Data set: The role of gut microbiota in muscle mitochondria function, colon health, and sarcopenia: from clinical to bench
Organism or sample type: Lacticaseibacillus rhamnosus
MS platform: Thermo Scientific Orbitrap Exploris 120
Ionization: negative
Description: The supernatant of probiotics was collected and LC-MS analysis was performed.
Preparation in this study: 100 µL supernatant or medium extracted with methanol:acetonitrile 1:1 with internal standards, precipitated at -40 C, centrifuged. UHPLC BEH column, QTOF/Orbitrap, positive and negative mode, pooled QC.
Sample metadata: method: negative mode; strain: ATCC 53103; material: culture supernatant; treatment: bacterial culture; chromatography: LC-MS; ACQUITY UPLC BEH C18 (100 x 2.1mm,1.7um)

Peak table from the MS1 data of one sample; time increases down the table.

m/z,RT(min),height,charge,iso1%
611.1,3.74,1.6e5,-,-
1143.5,3.74,1.4e5,1,74
182.0,3.74,1.4e5,-,-
559.8,3.74,6.9e4,-,-
198.1,3.74,3.7e4,-,-
386.2,3.75,8.8e5,-,-
599.3,3.75,5.5e5,-,-
426.2,3.75,3.1e5,-,-
636.8,3.75,2.5e5,1,20
637.3,3.75,1.6e5,1,58
793.4,3.75,6.9e4,-,-
721.3,3.75,5.7e4,-,-
1198.5,3.75,4.6e4,-,-
232.1,3.76,1.1e6,-,-
420.2,3.76,8.1e5,-,-
520.2,3.76,5.4e5,1,29
430.2,3.76,5.0e5,1,26
367.1,3.76,2.7e5,-,-
770.4,3.76,2.5e5,1,34
845.4,3.76,2.4e5,1,42
501.3,3.76,1.9e5,-,-
435.2,3.76,1.4e5,-,-
384.7,3.76,1.3e5,-,-
360.6,3.76,1.3e5,-,-
237.1,3.76,1.1e5,-,-
722.3,3.76,1.0e5,-,-
443.7,3.76,8.9e4,-,-
1090.6,3.76,7.9e4,-,-
349.1,3.76,6.6e4,-,-
109.0,3.76,6.2e4,-,-
121.0,3.77,1.4e6,-,-
315.1,3.77,1.0e6,-,-
326.1,3.77,7.7e5,1,19
261.1,3.77,6.2e5,-,-
524.2,3.77,5.9e5,1,22
319.1,3.77,5.9e5,-,-
550.2,3.77,5.3e5,1,29
554.3,3.77,4.1e5,-,-
285.1,3.77,3.9e5,-,-
588.1,3.77,3.4e5,-,-
338.1,3.77,3.0e5,1,18
257.0,3.77,1.9e5,-,-
711.3,3.77,1.5e5,-,-
587.2,3.77,1.5e5,-,-
199.0,3.77,1.4e5,-,-
482.2,3.77,1.0e5,-,-
571.3,3.77,7.8e4,-,-
764.3,3.77,7.3e4,-,-
293.6,3.77,6.2e4,-,-
440.2,3.77,3.8e4,-,-
270.1,3.77,2.9e4,-,-
649.3,3.77,2.8e4,-,-
200.1,3.78,5.7e5,-,-
374.1,3.78,4.8e5,-,-
170.0,3.78,3.3e5,-,-
543.2,3.78,2.6e5,-,-
640.3,3.78,2.0e5,-,-
1005.5,3.78,1.9e5,1,45
868.4,3.78,1.4e5,-,-
665.8,3.78,1.1e5,-,-
329.1,3.78,9.2e4,-,-
493.2,3.78,8.7e4,-,-
510.2,3.78,7.0e4,-,-
439.2,3.78,6.7e4,-,-
546.2,3.78,6.0e4,-,-
673.4,3.78,4.6e4,-,-
159.0,3.79,1.3e6,-,-
255.2,3.79,5.6e5,-,-
411.2,3.79,1.9e5,-,-
665.3,3.79,1.3e5,1,35
451.2,3.79,1.1e5,-,-
572.2,3.79,5.5e4,-,-
299.1,3.80,1.4e6,-,-
356.2,3.80,8.2e5,1,17
404.1,3.80,5.9e5,-,-
171.0,3.80,4.9e5,-,-
169.0,3.80,2.1e5,-,-
450.7,3.80,2.0e5,-,-
267.1,3.80,1.9e5,-,-
398.1,3.80,1.9e5,-,-
1062.5,3.80,1.5e5,1,66
507.2,3.80,1.3e5,-,-
495.7,3.80,1.1e5,-,-
693.4,3.80,1.1e5,-,-
696.3,3.80,1.0e5,-,-
633.3,3.80,1.0e5,-,-
563.2,3.80,9.2e4,-,-
736.4,3.80,7.2e4,-,-
671.3,3.80,5.6e4,-,-
302.1,3.82,8.6e5,-,-
606.8,3.82,7.1e5,1,24
85.0,3.82,4.9e5,-,-
607.3,3.82,3.9e5,-,-
283.3,3.82,2.8e5,-,-
434.2,3.82,2.1e5,-,-
427.2,3.82,2.0e5,-,-
497.3,3.82,1.4e5,-,-
611.3,3.82,1.3e5,-,-
328.1,3.82,1.3e5,-,-
269.2,3.82,7.3e4,-,-
